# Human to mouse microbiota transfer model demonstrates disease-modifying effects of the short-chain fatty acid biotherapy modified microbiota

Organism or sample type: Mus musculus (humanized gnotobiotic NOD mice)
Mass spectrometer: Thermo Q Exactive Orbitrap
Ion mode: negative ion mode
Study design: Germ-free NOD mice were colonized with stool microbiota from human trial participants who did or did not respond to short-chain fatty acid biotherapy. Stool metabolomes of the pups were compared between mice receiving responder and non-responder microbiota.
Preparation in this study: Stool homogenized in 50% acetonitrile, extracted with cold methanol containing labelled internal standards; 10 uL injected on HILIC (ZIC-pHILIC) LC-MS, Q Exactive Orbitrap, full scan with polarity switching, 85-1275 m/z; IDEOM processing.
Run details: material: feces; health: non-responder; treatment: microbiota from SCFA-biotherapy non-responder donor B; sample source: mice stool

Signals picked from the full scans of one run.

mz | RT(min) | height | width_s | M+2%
461.3632 | 4.30 | 1.5e6 | 15 | -
628.3265 | 4.30 | 1.1e6 | 14 | -
456.2597 | 4.32 | 2.5e6 | 5 | -
214.1085 | 4.32 | 1.1e6 | 11 | -
272.2314 | 4.32 | 1.1e6 | 16 | -
376.1873 | 4.33 | 1.5e6 | 22 | -
449.3267 | 4.33 | 1.4e6 | 20 | -
225.1608 | 4.33 | 1.2e6 | 24 | -
309.1459 | 4.33 | 1.2e6 | 6 | -
415.1863 | 4.33 | 1.1e6 | 4 | -
305.1757 | 4.35 | 1.6e6 | 30 | -
301.2006 | 4.35 | 1.5e6 | 17 | -
277.2014 | 4.35 | 1.3e6 | 10 | -
185.1547 | 4.35 | 1.1e6 | 8 | -
468.2371 | 4.36 | 1.6e6 | 28 | -
454.2840 | 4.36 | 1.5e6 | 7 | -
397.2589 | 4.36 | 1.2e6 | 7 | -
479.3196 | 4.38 | 1.3e6 | 9 | -
129.0919 | 4.38 | 1.1e6 | 7 | -
255.1605 | 4.39 | 2.1e6 | 20 | -
340.1876 | 4.39 | 1.8e6 | 24 | -
489.3217 | 4.39 | 1.4e6 | 22 | -
268.6427 | 4.39 | 1.4e6 | 19 | -
158.1267 | 4.39 | 1.3e6 | 11 | -
277.1721 | 4.39 | 1.0e6 | 5 | -
474.3662 | 4.41 | 2.7e6 | 51 | -
390.2730 | 4.41 | 2.2e6 | 48 | -
369.2277 | 4.41 | 1.8e6 | 28 | -
282.1061 | 4.41 | 1.7e6 | 8 | -
341.1178 | 4.41 | 1.7e6 | 14 | -
463.3419 | 4.41 | 1.5e6 | 10 | -
390.2030 | 4.41 | 1.4e6 | 29 | -
589.3019 | 4.43 | 2.2e6 | 25 | -
387.2552 | 4.43 | 1.4e6 | 14 | -
581.3244 | 4.43 | 1.2e6 | 8 | -
257.1652 | 4.43 | 8.9e5 | 10 | -
477.3576 | 4.44 | 1.6e6 | 14 | -
442.2813 | 4.44 | 1.6e6 | 19 | -
281.1972 | 4.44 | 1.6e6 | 9 | -
430.2268 | 4.46 | 1.2e6 | 9 | -
